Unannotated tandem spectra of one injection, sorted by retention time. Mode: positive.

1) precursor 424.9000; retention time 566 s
90.9767,100.0 | 132.8407,4.4 | 220.9350,85.4 | 288.9214,48.8 | 289.9252,6.2

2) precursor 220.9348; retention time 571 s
90.9767,100.0 | 91.0543,13.6 | 119.0491,54.2 | 135.0441,15.5 | 161.0958,6.3 | 163.0391,37.3 | 163.0754,20.8 | 178.1227,48.5 | 179.0922,3.5

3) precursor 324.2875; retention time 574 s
87.0441,17.3 | 88.0479,2.0 | 204.0219,2.2 | 209.1165,2.6 | 291.8077,1.9 | 324.2880,100.0

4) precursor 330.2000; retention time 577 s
77.0889,3.7 | 78.8854,3.3 | 83.0607,6.3 | 90.9767,32.1 | 98.9841,22.2 | 124.0870,66.9 | 125.0907,5.3 | 148.0871,16.8 | 165.1137,62.6 | 166.0973,22.5 | 171.0142,8.9 | 207.1242,100.0 | 208.1274,9.7 | 220.9343,16.1 | 291.3101,4.4 | 321.9715,4.7

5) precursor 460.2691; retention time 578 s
107.0857,4.8 | 119.0856,100.0 | 120.0889,10.4 | 129.0547,2.5 | 135.0806,25.5 | 248.8450,2.6 | 375.9750,2.1 | 389.1461,2.2

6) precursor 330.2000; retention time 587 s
83.0606,7.0 | 90.9769,18.0 | 98.9842,18.2 | 101.0596,4.1 | 116.0439,3.8 | 124.0869,74.8 | 148.0870,19.7 | 165.1137,62.3 | 166.0977,23.1 | 171.0130,24.6 | 207.1241,100.0 | 208.1277,6.7 | 220.9349,7.0 | 247.8980,4.1

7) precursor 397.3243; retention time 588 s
139.1774,2.7 | 142.8633,2.5 | 220.9344,2.5 | 269.1854,2.8 | 306.8765,2.5 | 357.1463,4.3 | 379.3142,100.0 | 380.3165,44.6 | 397.3254,28.9

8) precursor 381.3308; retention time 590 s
87.0443,53.0 | 129.0477,16.8 | 145.0427,26.7 | 156.1539,3.3 | 363.3214,4.0 | 365.2964,4.5 | 381.3306,100.0

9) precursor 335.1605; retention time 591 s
90.9765,17.7 | 123.0889,2.3 | 158.9637,10.2 | 210.9971,2.2 | 213.1134,5.2 | 220.1367,2.6 | 226.9523,3.5 | 265.0768,2.6 | 335.1612,100.0

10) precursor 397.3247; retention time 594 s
145.0431,2.7 | 357.1472,7.6 | 379.3143,100.0 | 380.3177,42.1 | 397.3252,24.1

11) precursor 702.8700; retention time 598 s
90.9768,42.7 | 141.0835,3.1 | 158.9641,58.9 | 226.9517,100.0 | 227.9544,3.3 | 362.9272,17.8 | 430.9119,3.3 | 511.9908,2.9 | 517.7668,3.3

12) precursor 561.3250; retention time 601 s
80.9445,2.2 | 90.9767,3.4 | 91.9268,3.6 | 96.9112,2.1 | 154.9415,2.2 | 220.9364,2.8 | 357.1510,3.6 | 445.8554,2.4 | 457.2765,3.5 | 515.3221,16.4 | 516.3225,3.8 | 561.3245,100.0

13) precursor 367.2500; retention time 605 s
91.3099,1.8 | 99.1236,1.7 | 114.2395,1.7 | 277.5525,1.8 | 367.2460,100.0

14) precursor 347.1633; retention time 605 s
90.9770,34.0 | 117.0888,6.2 | 144.0600,5.4 | 242.7342,6.5 | 291.1210,11.9 | 332.7351,6.3 | 347.1620,100.0

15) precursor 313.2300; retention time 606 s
109.1010,2.7 | 114.9229,1.6 | 245.0767,1.6 | 262.8180,2.1 | 267.2312,2.1 | 268.2990,2.9 | 271.1659,2.4 | 313.2346,100.0

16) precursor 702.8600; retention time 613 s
89.0600,2.2 | 90.9768,43.5 | 158.9644,45.9 | 226.9518,100.0 | 227.9562,2.5 | 291.2795,2.0 | 294.9394,3.3 | 362.9270,20.1 | 470.7361,2.3 | 531.3065,2.3

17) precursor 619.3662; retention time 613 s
89.0340,1.7 | 91.9257,2.2 | 112.9432,2.0 | 365.7132,1.7 | 515.3197,9.0 | 573.3608,16.1 | 574.3624,6.9 | 619.3663,100.0

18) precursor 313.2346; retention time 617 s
95.0855,3.5 | 109.1012,3.9 | 119.0859,3.1 | 141.1260,3.1 | 184.8885,2.8 | 268.3013,5.1 | 271.1658,3.6 | 272.1499,3.2 | 279.2328,4.8 | 313.2344,100.0

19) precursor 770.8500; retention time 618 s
90.9768,42.0 | 158.9642,55.9 | 184.9309,2.2 | 226.9519,100.0 | 226.9737,4.6 | 272.7472,2.2 | 280.7155,2.3 | 294.9399,4.1 | 344.8106,2.3 | 362.9271,20.1 | 430.9134,10.5 | 450.3828,2.5 | 612.5692,2.2 | 735.1818,2.5

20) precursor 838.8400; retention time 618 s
90.9766,25.7 | 91.9280,2.6 | 158.9644,46.5 | 225.2335,2.2 | 226.9518,100.0 | 227.9545,3.3 | 269.2726,2.7 | 362.9271,30.8 | 415.4975,2.2 | 430.9149,24.3 | 457.0018,2.4 | 517.5928,2.4 | 534.6514,2.3

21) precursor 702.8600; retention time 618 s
90.9767,34.6 | 158.9643,50.4 | 226.9518,100.0 | 227.9551,2.1 | 294.9393,4.8 | 362.9267,17.8 | 363.9296,2.0 | 430.9141,3.0

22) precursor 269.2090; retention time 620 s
84.0109,1.8 | 90.9769,3.1 | 95.0854,3.2 | 106.1467,2.0 | 107.0861,2.9 | 135.1164,2.4 | 184.8889,4.9 | 269.2088,100.0

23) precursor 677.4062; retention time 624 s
79.0168,1.3 | 91.9291,1.4 | 116.0529,8.2 | 129.0644,1.2 | 149.9677,1.1 | 155.8746,1.2 | 172.1156,10.7 | 184.8895,2.1 | 200.9523,7.4 | 204.0877,7.2 | 252.8768,2.2 | 266.9906,1.3 | 320.8640,1.9 | 340.7630,1.4 | 432.7531,1.5 | 499.6523,1.8 | 527.3527,1.7 | 573.3619,2.9 | 631.4038,14.5 | 632.4081,4.7 | 677.4085,100.0

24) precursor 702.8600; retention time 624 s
90.9768,45.2 | 158.9643,52.4 | 226.9519,100.0 | 227.9553,5.0 | 294.9385,5.6 | 362.9273,21.0 | 430.9137,7.1

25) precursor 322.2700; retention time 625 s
83.0857,7.5 | 85.1014,20.7 | 89.0599,23.1 | 151.0966,25.6 | 184.8900,17.0 | 185.8894,27.6 | 186.8873,11.2 | 322.2720,100.0

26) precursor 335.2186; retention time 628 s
89.0599,1.9 | 90.9768,34.8 | 91.9285,2.0 | 156.8543,1.7 | 158.9645,26.6 | 160.8667,2.6 | 207.2034,2.3 | 213.1135,3.4 | 226.9515,8.1 | 276.8013,2.2 | 301.1696,2.6 | 326.6960,2.3 | 332.0024,2.1 | 335.2191,100.0

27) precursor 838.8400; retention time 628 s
90.9768,28.1 | 158.9642,41.5 | 226.9518,100.0 | 227.9552,2.4 | 294.9384,2.0 | 362.9270,24.5 | 430.9151,14.7 | 673.2774,2.6

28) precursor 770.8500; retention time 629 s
90.9768,33.4 | 158.9644,50.1 | 226.9518,100.0 | 294.9394,5.0 | 362.9269,21.2 | 430.9136,10.7

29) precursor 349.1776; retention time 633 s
88.8867,2.4 | 89.0598,4.1 | 90.9768,6.5 | 133.0849,2.8 | 151.0959,3.4 | 281.7528,2.9 | 349.1784,100.0

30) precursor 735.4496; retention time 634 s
90.9767,5.5 | 158.9642,7.0 | 206.8706,1.4 | 223.2643,1.5 | 226.9518,10.5 | 403.3123,1.3 | 483.2852,1.4 | 631.4033,4.8 | 687.9003,1.6 | 689.4440,13.5 | 690.4493,5.9 | 735.4506,100.0

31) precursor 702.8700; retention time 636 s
90.9767,39.7 | 158.9642,51.8 | 226.9518,100.0 | 227.9552,4.2 | 294.9370,5.5 | 362.9266,18.6 | 430.9111,5.1

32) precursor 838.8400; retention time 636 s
90.9767,27.7 | 158.9644,39.7 | 226.9518,100.0 | 294.9388,5.9 | 362.9271,23.6 | 430.9134,19.0 | 498.9032,2.4

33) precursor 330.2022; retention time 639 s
83.0605,9.9 | 124.0870,71.7 | 125.0708,2.6 | 125.0901,5.1 | 148.0870,17.2 | 153.0034,2.8 | 155.0192,5.9 | 165.1136,68.9 | 166.0978,20.4 | 166.1161,6.2 | 171.0139,33.1 | 207.1242,100.0 | 208.1274,15.6 | 221.1022,2.0 | 223.1181,2.6 | 230.1407,4.9 | 239.1135,8.9 | 240.1149,2.3 | 307.2100,2.6

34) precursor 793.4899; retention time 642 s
91.9273,1.5 | 158.9636,1.7 | 163.8037,1.3 | 170.0238,2.0 | 226.9517,3.7 | 444.8083,1.8 | 689.4449,2.2 | 747.4827,14.3 | 748.4880,3.7 | 759.8541,1.7 | 793.4921,100.0

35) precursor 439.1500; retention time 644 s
87.0442,32.7 | 90.9767,6.4 | 133.0856,2.2 | 357.1473,15.6 | 358.1501,2.4 | 371.1631,100.0 | 372.1663,26.9

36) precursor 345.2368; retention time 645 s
90.9768,26.0 | 95.0155,1.8 | 109.1013,2.2 | 109.9863,1.3 | 117.9569,1.4 | 236.9079,1.4 | 269.0981,1.3 | 298.6766,1.5 | 331.2180,2.0 | 345.2382,100.0

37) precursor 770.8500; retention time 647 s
90.9767,41.2 | 158.9643,56.9 | 226.9517,100.0 | 227.9551,4.5 | 294.9385,3.5 | 362.9264,20.3 | 430.9138,7.6 | 499.0708,2.2

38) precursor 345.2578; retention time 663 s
90.9767,5.4 | 100.0757,11.4 | 105.1160,2.2 | 107.9669,5.0 | 156.1385,100.0 | 157.1420,10.2 | 172.1136,3.1 | 223.8328,2.7 | 331.2158,3.6

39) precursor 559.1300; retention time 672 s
82.9451,1.7 | 84.9113,1.3 | 90.9769,7.4 | 135.0031,1.7 | 158.9644,5.7 | 198.9927,1.9 | 218.9209,7.0 | 226.9517,9.8 | 407.0714,1.6 | 470.1195,1.5 | 535.1969,1.5 | 559.1323,100.0

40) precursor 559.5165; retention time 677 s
90.9767,1.3 | 107.9673,0.8 | 135.0033,1.0 | 158.9638,1.3 | 180.0699,0.8 | 216.9921,1.2 | 218.9206,1.6 | 357.1478,1.4 | 393.9682,1.1 | 442.7827,1.0 | 553.9497,1.0 | 559.5165,100.0

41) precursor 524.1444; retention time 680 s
85.1011,3.8 | 87.0442,4.1 | 89.0600,9.3 | 91.0574,20.7 | 149.0454,14.6 | 167.0556,38.9 | 168.0567,11.1 | 169.0527,12.2 | 184.8888,32.3 | 239.0951,6.8 | 241.0934,6.9 | 252.8759,24.7 | 283.0282,4.0 | 285.0278,3.6 | 299.0613,80.1 | 300.0615,48.4 | 301.0588,100.0 | 302.0585,20.3 | 320.8637,19.3 | 344.9779,4.1 | 346.9731,12.5 | 361.0285,12.6 | 371.1620,7.8 | 417.0349,13.6 | 418.0365,8.1 | 447.3439,3.9 | 505.1085,4.3 | 507.4153,15.5

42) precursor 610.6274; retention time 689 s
87.0442,8.6 | 281.2946,42.4 | 282.2781,100.0 | 283.2829,18.6 | 285.0100,2.3 | 299.3056,27.2 | 300.3092,3.4 | 309.3260,38.7 | 310.3088,96.4 | 311.3131,20.8 | 327.3370,25.7 | 328.3394,5.8 | 355.0732,2.2 | 565.5663,41.4 | 566.5692,28.1 | 588.3818,6.1

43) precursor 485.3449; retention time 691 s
80.9475,2.3 | 90.9767,2.0 | 101.0708,9.0 | 107.9668,2.1 | 123.1254,2.0 | 129.9876,13.5 | 146.9549,1.8 | 173.1409,1.8 | 188.8189,2.0 | 265.9615,2.7 | 485.3437,100.0

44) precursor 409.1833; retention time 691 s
89.0421,5.1 | 116.0529,84.4 | 117.0569,4.2 | 128.1435,2.8 | 172.1155,100.0 | 173.1189,12.5 | 204.0876,23.5 | 205.0904,2.8

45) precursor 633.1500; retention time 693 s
85.8697,4.7 | 89.0597,5.9 | 90.9769,53.5 | 107.9669,11.4 | 158.9641,63.2 | 179.0228,5.6 | 220.0098,4.9 | 226.9520,100.0 | 243.9405,6.1 | 310.3063,5.4 | 340.1155,4.9 | 362.9292,10.2 | 633.1495,93.5

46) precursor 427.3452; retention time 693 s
76.9427,0.9 | 80.9478,1.1 | 85.1112,1.1 | 90.8725,0.9 | 90.9767,11.1 | 107.9667,4.3 | 125.9442,1.0 | 184.8889,2.0 | 343.1691,1.0 | 386.1804,1.2 | 427.3447,100.0

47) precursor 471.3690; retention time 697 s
78.9590,1.4 | 80.9484,1.8 | 82.9449,1.6 | 90.9766,10.3 | 116.0522,1.5 | 129.9882,2.4 | 158.9644,3.6 | 172.1160,3.3 | 200.9519,2.8 | 204.8641,1.7 | 226.9518,3.1 | 302.3635,1.6 | 309.7497,1.5 | 358.9042,1.7 | 469.4373,1.8 | 471.3726,100.0

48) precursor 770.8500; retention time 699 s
90.9767,38.2 | 158.9643,41.6 | 226.9518,100.0 | 294.9386,3.9 | 362.9264,23.2 | 363.9298,2.0 | 430.9129,9.5

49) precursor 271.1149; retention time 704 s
90.9766,4.3 | 95.0860,1.9 | 97.1194,1.7 | 100.0756,2.9 | 124.0868,8.8 | 135.0028,54.3 | 136.0065,2.4 | 148.0871,7.8 | 149.0713,2.5 | 162.9981,12.3 | 184.8889,3.4 | 206.9424,2.3 | 225.1091,3.6 | 230.1402,56.9 | 231.1239,25.2 | 254.2484,13.6 | 271.1148,100.0

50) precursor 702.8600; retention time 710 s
87.0442,3.3 | 90.9767,42.8 | 158.9642,55.4 | 226.9518,100.0 | 227.9550,3.4 | 294.9390,5.8 | 362.9273,18.8 | 430.9142,5.9 | 669.4329,2.4

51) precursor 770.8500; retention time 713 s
90.9767,34.4 | 158.9643,46.4 | 226.9517,100.0 | 227.9547,3.4 | 239.0953,3.2 | 294.9385,4.5 | 362.9268,21.2 | 430.9149,13.1

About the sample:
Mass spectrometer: Q Exactive
Run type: blank
Method: positive mode
Title: Marine DOM Hawaii K-Bay Survey
